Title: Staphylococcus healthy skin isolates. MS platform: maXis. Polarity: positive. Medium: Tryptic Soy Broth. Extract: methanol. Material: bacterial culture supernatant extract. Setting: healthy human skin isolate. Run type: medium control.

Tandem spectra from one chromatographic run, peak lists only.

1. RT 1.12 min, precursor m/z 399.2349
110.068:2 115.086:2 116.073:4 129.063:2 158.094:8 159.092:2 166.088:2 175.118:12 188.071:14 197.126:8 198.132:3 205.096:16 206.102:3 230.113:2 231.093:3 232.136:2 235.086:2 240.134:2 284.128:2 285.145:2 314.145:2 315.154:3 340.202:2 363.165:3 382.217:2 383.180:2 397.221:2 399.234:100

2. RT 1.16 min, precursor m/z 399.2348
112.089:2 116.071:3 148.062:2 158.092:5 166.089:1 175.123:7 183.117:3 187.108:1 188.070:10 189.074:1 197.131:11 198.131:1 205.097:8 206.098:3 225.130:1 228.124:1 229.122:3 237.171:1 264.145:1 267.117:1 332.103:2 332.141:1 339.219:1 357.219:1 363.156:2 381.182:1 397.221:3 399.234:100

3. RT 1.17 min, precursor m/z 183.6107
86.096:44 98.063:20 110.074:100 116.076:20 123.095:11 156.077:13 159.967:12 165.107:18 166.098:5

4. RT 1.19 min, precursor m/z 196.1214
103.042:15 120.054:12 120.083:100 121.082:28 124.104:18 129.076:24 130.079:11 169.123:15 196.120:6

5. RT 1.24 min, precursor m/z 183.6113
86.077:28 86.096:34 95.051:33 97.971:21 110.073:100 110.094:32 116.061:22 137.085:41 153.096:40 159.967:30 160.086:8 160.971:26 165.101:66 166.106:18 178.128:27

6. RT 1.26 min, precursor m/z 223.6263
86.094:16 103.054:18 115.074:10 115.089:18 120.082:100 129.106:12 130.057:43 147.106:14 152.036:10 159.967:11 165.053:18 166.086:26 166.120:13 173.129:35 174.137:19 175.092:23 178.133:12 179.112:12 179.152:15 185.015:12 185.105:19 199.104:12 201.123:33 202.126:11 203.030:15 203.087:13 205.099:11 207.155:14

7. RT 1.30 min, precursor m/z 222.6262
84.037:17 84.081:24 104.053:11 115.090:31 120.081:58 121.084:15 130.039:17 130.055:12 132.104:12 147.112:21 165.057:14 166.085:17 166.122:19 169.088:10 170.100:13 173.088:11 173.130:100 174.126:12 175.088:26 177.099:21 187.109:13 197.132:10 197.143:14 201.122:25 207.056:10 207.123:12 212.136:10 214.081:12

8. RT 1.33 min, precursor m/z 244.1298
86.099:19 98.093:16 107.052:15 110.072:17 120.083:15 124.092:15 128.110:15 129.087:17 130.051:17 131.119:21 135.027:18 142.028:14 147.080:25 147.116:47 165.099:15 166.084:16 167.075:15 181.057:16 181.094:38 183.114:26 187.107:44 197.128:20 201.142:16 208.104:31 215.142:24 217.143:37 242.108:16 244.130:100

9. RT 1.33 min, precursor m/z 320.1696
86.096:16 110.065:13 120.085:15 132.101:14 144.091:15 159.083:18 161.085:13 171.116:16 172.117:18 173.130:94 174.045:16 185.164:16 187.072:13 189.127:57 200.151:14 201.124:71 213.159:19 217.138:100 219.134:18 219.155:13 242.130:16 244.120:13 244.171:16 245.133:77 302.116:20 302.172:15 303.173:15 320.169:68

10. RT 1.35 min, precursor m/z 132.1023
86.091:45 132.102:100

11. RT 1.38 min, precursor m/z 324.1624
85.022:10 86.097:19 112.089:10 120.079:15 138.063:13 150.060:10 166.060:20 166.089:23 174.107:10 183.143:10 194.120:10 200.152:15 201.124:20 210.087:15 213.089:23 225.167:10 229.152:24 244.166:10 247.145:11 255.107:27 272.134:100 273.129:14 277.141:14 279.138:16 301.148:21 312.154:14 314.121:16 324.158:20

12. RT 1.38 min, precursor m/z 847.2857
102.060:16 147.077:20 229.156:38 244.133:68 247.108:11 258.108:16 276.102:11 276.127:18 276.152:12 282.108:20 328.108:22 328.134:28 407.186:16 411.171:15 428.249:13 429.215:13 444.249:27 457.169:18 474.174:19 474.196:26 563.276:15 582.322:36 603.266:18 617.296:12 620.286:20 749.311:16 807.993:41 847.283:100

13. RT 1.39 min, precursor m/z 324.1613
86.099:21 104.042:11 120.085:12 129.101:22 133.089:12 166.059:19 166.087:20 169.084:12 183.147:39 194.120:14 200.149:26 201.128:16 207.111:14 210.098:18 228.149:12 229.156:91 230.149:15 231.134:15 233.091:13 244.119:14 244.160:29 245.144:12 247.139:12 272.135:100 273.136:13 295.103:14 301.165:39 322.186:16

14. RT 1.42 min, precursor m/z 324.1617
86.095:14 110.070:14 112.086:9 120.080:9 166.057:20 166.084:22 175.080:10 177.068:8 183.151:43 207.117:12 211.120:9 219.135:11 226.120:16 229.155:67 237.117:10 239.133:13 244.143:23 244.165:14 247.141:10 255.113:19 256.112:11 266.150:9 267.158:13 271.144:15 272.135:100 301.154:25 322.185:12 324.161:9

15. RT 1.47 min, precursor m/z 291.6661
84.044:22 110.073:14 118.087:58 120.062:14 120.079:24 129.103:48 132.066:22 169.139:18 188.071:81 189.077:21 195.072:18 201.123:20 205.097:46 215.141:66 216.142:21 223.068:14 227.138:15 233.122:17 240.133:100 244.128:17 245.147:20 246.126:24 247.104:20 256.154:15 260.153:16 265.163:18 280.229:14 283.154:16

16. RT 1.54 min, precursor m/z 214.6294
101.066:25 115.089:17 124.076:35 129.073:30 130.002:27 130.051:87 130.130:5 131.057:14 141.135:24 144.110:18 157.134:100 168.101:64 169.092:10 170.098:6 173.098:31 173.133:31 185.133:28 185.164:26 186.171:31 187.132:24 201.121:26 213.040:16 213.090:58 213.123:63

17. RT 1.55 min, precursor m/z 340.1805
101.071:3 102.056:3 110.071:15 115.087:5 130.050:6 147.077:23 155.091:7 186.082:3 198.135:3 221.102:3 226.120:6 227.102:28 235.111:3 244.129:100 245.135:20 248.111:3 249.096:8 250.102:2 266.126:25 267.134:5 287.119:4 288.108:13 299.173:5 305.135:12 306.128:4 323.148:22 324.144:2 340.182:6

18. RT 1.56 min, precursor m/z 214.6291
76.030:15 84.037:15 101.066:14 102.056:19 115.070:14 115.090:17 116.094:19 124.078:15 129.105:16 130.053:100 131.052:28 144.103:15 157.137:59 166.127:19 169.074:25 171.112:29 177.098:35 181.112:17 183.152:23 184.154:21 185.110:26 185.131:31 185.164:16 186.135:25 187.130:22 211.138:18 213.084:16 213.123:36

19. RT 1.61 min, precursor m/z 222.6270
84.047:38 84.070:36 88.036:18 101.111:9 104.017:20 104.047:29 105.057:14 120.082:91 126.053:14 129.090:43 130.050:100 130.083:30 147.116:12 166.087:29 170.095:17 173.132:94 174.056:15 174.131:21 175.096:50 178.134:15 197.127:17 198.809:7 199.112:21 201.125:74 203.024:12 203.091:26 214.089:23

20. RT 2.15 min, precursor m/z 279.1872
86.099:9 103.058:7 104.053:6 110.075:5 116.072:100 120.081:5 121.088:4 129.100:12 136.070:8 155.090:4 156.077:5 157.135:5 171.150:6 183.123:4 186.126:6 195.115:5 200.176:4 203.090:5 203.106:5 230.153:15 231.151:12 235.119:5 248.158:5 255.129:5 256.161:5 260.201:7 261.123:4 262.131:7

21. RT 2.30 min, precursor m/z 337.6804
102.057:1 110.072:2 120.081:2 128.113:1 130.050:4 136.075:2 143.118:53 144.126:3 147.077:7 148.080:1 169.134:4 171.114:41 172.114:2 185.169:2 216.096:1 226.115:2 227.103:10 233.126:9 234.125:2 244.066:2 244.129:100 245.133:9 261.124:9 261.161:3 262.131:2 268.168:3 293.163:1 330.188:2

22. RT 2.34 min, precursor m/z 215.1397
157.101:6 169.139:5 215.140:100

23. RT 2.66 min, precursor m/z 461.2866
98.063:6 102.057:6 110.073:14 157.072:6 178.129:5 183.149:5 197.130:10 203.111:6 211.143:6 213.126:7 219.090:6 223.156:31 227.170:7 229.156:100 230.157:18 235.142:8 244.129:8 244.170:6 251.150:78 252.149:10 263.138:28 316.188:6 319.208:6 360.196:14 361.202:5 433.287:13 459.258:34 461.287:80

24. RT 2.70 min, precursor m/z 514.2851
116.072:1 155.084:1 159.072:1 169.133:3 183.150:2 185.159:1 187.071:4 197.129:1 203.106:2 213.120:1 215.137:3 217.123:2 229.154:100 230.156:14 231.156:2 233.132:1 245.130:2 258.147:2 268.101:1 270.108:1 285.163:1 286.141:5 328.224:4 383.179:1 459.237:1 512.213:1 512.312:5 514.283:15

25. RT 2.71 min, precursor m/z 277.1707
120.078:16 130.037:20 130.091:13 132.104:22 155.157:15 167.083:43 170.072:20 183.150:31 184.112:26 185.121:20 193.958:8 195.078:21 197.155:16 205.090:14 212.102:75 212.144:19 213.093:16 229.153:100 230.117:13 237.127:20 239.142:22 240.136:14 252.164:12 254.192:10 255.163:18 261.169:16 264.137:12 267.098:20

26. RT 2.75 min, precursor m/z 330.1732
84.047:7 116.074:13 130.053:5 143.118:18 148.061:9 157.901:6 168.103:5 169.097:8 171.108:12 185.163:12 203.095:5 213.129:6 213.157:15 215.139:6 217.131:37 225.087:6 227.105:12 229.158:6 239.209:5 245.115:100 246.108:12 246.127:10 257.145:5 268.167:17 270.175:6 273.162:5 312.136:5 316.160:8

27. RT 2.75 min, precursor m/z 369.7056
116.038:3 116.071:100 117.074:6 178.086:3 185.161:2 188.082:5 216.078:3 218.092:6 223.155:5 236.102:19 237.106:5 243.133:2 246.087:5 251.144:7 254.116:20 255.116:3 264.101:14 265.101:2 272.123:13 293.138:2 301.171:2 324.158:2 329.159:2 331.180:4 332.176:2 349.189:8 359.167:3 367.202:4

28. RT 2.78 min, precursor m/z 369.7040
110.073:4 116.029:3 116.070:100 117.076:10 162.091:3 185.130:4 188.080:8 215.145:5 216.078:8 218.087:3 229.158:3 236.101:22 245.115:3 251.153:6 254.112:10 255.119:4 264.096:9 272.120:8 278.155:5 286.185:6 289.164:3 289.189:3 296.138:5 301.093:3 301.166:3 329.160:6 349.185:4 359.164:7

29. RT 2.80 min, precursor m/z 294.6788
86.094:8 93.036:1 95.059:10 110.069:2 116.071:100 117.074:6 122.070:7 166.087:2 178.059:2 183.151:7 191.133:2 194.128:2 208.144:2 212.150:2 218.133:3 223.147:2 233.144:2 235.105:3 235.156:36 236.153:4 237.150:2 239.133:2 245.132:2 248.185:2 263.151:78 264.113:2 264.154:13 266.144:2

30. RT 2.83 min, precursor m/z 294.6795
95.063:12 116.008:9 116.051:17 116.072:100 117.075:10 122.075:9 148.054:13 166.074:14 175.129:9 178.137:14 183.108:10 183.140:8 185.165:8 206.163:10 210.113:7 214.066:6 215.063:8 216.053:6 235.124:15 235.160:49 236.160:9 251.138:12 263.093:8 263.151:51 264.150:8 276.144:10 293.108:8 293.135:7

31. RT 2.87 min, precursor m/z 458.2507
116.069:13 171.150:13 183.146:12 187.092:11 197.125:11 199.112:10 201.105:11 201.120:14 205.095:12 212.100:11 215.140:77 216.104:11 216.140:12 217.119:10 229.108:14 229.155:100 230.112:31 231.112:14 231.168:22 233.089:10 233.148:14 244.125:13 245.108:12 246.122:11 263.139:10 344.161:13 344.185:18 360.183:19

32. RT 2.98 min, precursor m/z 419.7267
116.071:17 130.048:3 132.103:4 133.063:6 155.083:9 172.113:4 180.102:4 183.150:17 184.150:5 185.094:5 212.145:4 213.085:11 214.091:5 216.125:4 217.134:11 229.155:10 230.113:100 231.121:12 240.169:4 245.130:14 246.131:8 252.131:13 337.220:23 338.236:7 365.218:16 366.225:4 376.198:3 399.201:9

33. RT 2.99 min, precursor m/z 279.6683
86.098:3 103.060:3 107.048:2 120.081:100 121.086:15 126.054:7 126.136:2 154.123:3 166.037:4 166.087:37 167.088:7 167.120:8 169.131:8 170.139:5 171.150:40 172.153:6 178.133:4 180.098:6 182.119:4 183.131:13 184.112:2 194.106:3 195.116:5 197.125:11 199.144:40 200.145:8 201.148:3 263.145:12

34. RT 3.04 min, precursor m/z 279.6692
86.097:42 110.099:13 116.068:10 120.065:23 120.082:100 144.034:14 149.042:8 149.062:10 166.063:26 166.086:43 167.093:13 167.117:21 169.135:11 171.150:64 172.153:15 183.132:24 197.116:14 199.143:45 200.141:15 201.118:11 213.112:13 234.160:16 235.039:16 252.212:18 256.153:9 261.126:12 264.146:16 269.157:16

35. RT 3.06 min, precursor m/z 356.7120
85.026:13 116.070:77 130.104:17 133.106:15 141.102:14 146.066:18 154.095:16 166.063:14 166.082:13 167.077:14 183.148:19 197.103:26 199.181:56 217.136:40 227.175:84 229.156:100 235.121:18 237.125:16 239.140:16 240.144:79 243.147:18 245.183:18 258.101:14 269.112:18 300.174:26 326.205:21 328.171:14 337.209:20

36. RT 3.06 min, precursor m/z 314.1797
86.099:33 87.101:5 120.080:10 125.109:5 127.089:6 132.109:10 155.082:9 157.084:5 167.071:5 169.131:4 170.024:5 173.095:4 217.135:100 218.120:10 218.140:26 226.122:4 229.160:26 230.151:5 241.170:4 245.130:94 246.131:20 252.148:9 273.035:5 277.161:5 284.145:5 286.181:11 291.172:5 302.156:20

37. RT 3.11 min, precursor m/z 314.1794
118.079:21 128.074:13 133.034:16 143.121:23 155.086:28 169.100:21 170.007:16 171.082:17 183.142:16 183.178:7 185.075:10 194.119:14 217.116:30 217.133:50 227.102:14 229.156:11 230.145:16 235.126:13 245.094:14 245.129:100 245.184:11 247.143:17 264.141:10 272.129:9 297.171:12 306.173:16 312.160:13 314.180:12

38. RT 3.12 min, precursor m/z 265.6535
86.094:47 87.103:8 115.077:6 116.067:12 120.083:25 126.967:7 127.087:61 128.088:16 132.089:12 132.105:18 133.081:5 138.069:9 155.082:100 156.087:10 183.078:6 183.153:18 186.112:15 199.127:10 201.114:7 217.139:10 218.129:6 218.147:13 229.154:30 245.122:9 248.117:6 252.132:9 256.142:25 262.166:8

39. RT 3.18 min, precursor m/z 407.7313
116.071:10 117.077:5 120.083:5 147.080:19 169.133:16 185.163:12 197.131:13 213.164:5 216.122:8 217.136:5 226.117:6 227.104:13 227.177:14 229.154:11 234.131:10 236.107:5 244.130:100 245.095:6 245.137:13 255.167:14 263.129:6 290.152:6 311.195:16 312.192:8 316.169:5 352.230:6 357.208:5 376.207:6

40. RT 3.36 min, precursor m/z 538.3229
110.070:6 116.073:16 120.078:8 132.101:7 169.137:15 183.149:6 185.160:10 186.119:8 197.129:6 199.147:6 206.132:6 211.115:8 213.128:6 215.140:100 216.147:15 217.124:8 227.079:7 228.124:8 229.155:27 230.113:12 244.131:14 245.138:6 249.120:7 328.219:17 332.170:6 420.245:9 421.243:9 538.331:14

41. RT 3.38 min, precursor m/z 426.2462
110.072:4 116.072:2 152.080:3 180.074:2 183.149:3 188.080:2 211.143:2 215.139:8 229.155:100 230.158:16 236.103:5 247.155:5 251.153:3 254.112:5 261.158:2 264.096:3 265.098:2 265.167:4 272.122:3 275.153:5 276.152:2 293.162:9 331.182:3 349.186:7 377.183:3 378.176:2 395.190:2 413.207:2

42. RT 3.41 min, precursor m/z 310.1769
136.082:84 146.060:44 153.105:51 165.104:100 166.103:66 171.062:48 183.152:47 188.130:39 193.004:41 193.095:85 194.105:72 201.835:18 201.868:11 210.062:44 221.090:14 222.133:13 245.138:36 266.106:54 294.138:48 295.078:63 308.107:46

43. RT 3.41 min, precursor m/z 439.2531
116.070:100 118.084:27 147.114:14 153.058:13 169.103:13 177.072:13 183.155:21 197.131:58 198.131:14 215.141:28 223.107:20 229.152:51 230.114:15 233.139:20 235.146:16 244.129:40 245.133:25 247.129:23 290.185:14 322.177:27 324.225:16 326.203:34 338.200:14 339.204:13 345.172:14 374.724:13 375.228:13 439.253:37

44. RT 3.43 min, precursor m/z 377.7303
98.063:7 116.074:15 129.110:9 154.102:6 197.119:8 223.145:11 225.173:16 227.097:7 229.156:100 230.160:19 240.177:6 244.123:7 245.117:16 246.126:7 263.141:19 265.162:6 268.162:7 282.190:23 283.105:7 290.137:22 291.142:7 296.190:19 309.203:6 318.091:6 342.223:8 343.204:7 358.174:6 376.226:8

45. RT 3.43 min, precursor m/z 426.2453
116.070:59 166.087:24 182.079:18 184.141:14 197.108:13 205.098:32 207.116:31 215.140:49 223.158:22 228.103:15 229.154:100 249.128:18 263.142:59 264.141:21 272.121:17 297.140:14 297.181:22 298.170:40 301.126:15 308.200:14 328.127:14 349.187:15 360.154:15 360.193:32 377.180:18 397.227:14 410.199:14 414.221:24

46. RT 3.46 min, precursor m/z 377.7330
102.057:17 116.071:27 169.138:29 171.148:12 183.144:12 185.136:16 196.158:12 204.075:13 217.139:13 218.100:15 229.156:100 230.153:21 236.167:11 237.160:11 238.172:17 239.133:12 244.129:16 245.133:12 265.165:14 275.119:15 275.174:15 282.200:19 290.135:11 318.125:20 321.135:25 360.198:31 376.132:12 376.220:18

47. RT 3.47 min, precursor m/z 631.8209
116.072:2 147.077:3 155.084:2 183.149:6 192.076:3 211.146:3 213.086:5 213.124:12 217.133:5 226.120:3 229.154:10 230.114:100 231.118:10 232.126:3 244.130:5 245.128:10 252.137:4 277.164:12 305.157:7 326.201:3 337.220:12 338.226:2 343.158:3 361.177:2 365.220:7 399.206:6 581.345:2 609.331:5

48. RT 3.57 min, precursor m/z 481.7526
103.051:15 116.072:46 120.012:16 120.082:100 154.087:21 168.123:15 171.121:22 210.837:17 213.122:16 217.131:25 219.153:23 223.103:46 224.110:21 227.098:18 228.104:16 229.156:51 230.139:21 244.128:32 245.130:36 247.124:23 251.152:18 263.135:18 307.176:16 326.172:16 327.177:19 388.248:16 416.237:17 479.262:23

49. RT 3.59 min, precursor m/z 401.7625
110.070:6 116.065:12 139.126:5 166.056:12 169.140:5 171.153:5 178.132:8 183.147:9 193.101:6 206.092:6 211.144:12 223.154:24 229.154:100 230.128:6 230.158:16 233.139:9 234.131:9 245.140:9 249.088:13 251.154:32 252.156:6 261.132:5 318.203:5 342.234:8 364.236:23 376.196:11 385.090:5 401.757:6

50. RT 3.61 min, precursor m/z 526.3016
106.052:6 116.072:10 120.084:6 129.103:5 157.066:5 171.093:28 181.098:9 199.088:10 199.104:6 199.132:5 215.138:21 227.153:26 229.119:5 229.153:21 244.130:7 264.136:6 267.150:15 284.178:6 296.144:7 297.122:5 297.173:6 312.174:32 326.207:6 389.139:5 395.230:25 413.218:8 524.303:7 526.302:100

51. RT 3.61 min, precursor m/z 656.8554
104.055:69 171.150:20 199.112:31 207.079:100 212.101:19 215.140:27 217.124:13 227.100:43 229.159:32 230.112:95 230.159:13 231.113:25 240.171:14 243.135:24 244.128:79 245.125:45 296.193:15 306.150:18 311.172:13 342.173:31 344.189:14 427.263:13 440.251:15 455.265:22 532.241:59 533.252:17 583.324:48 653.398:14
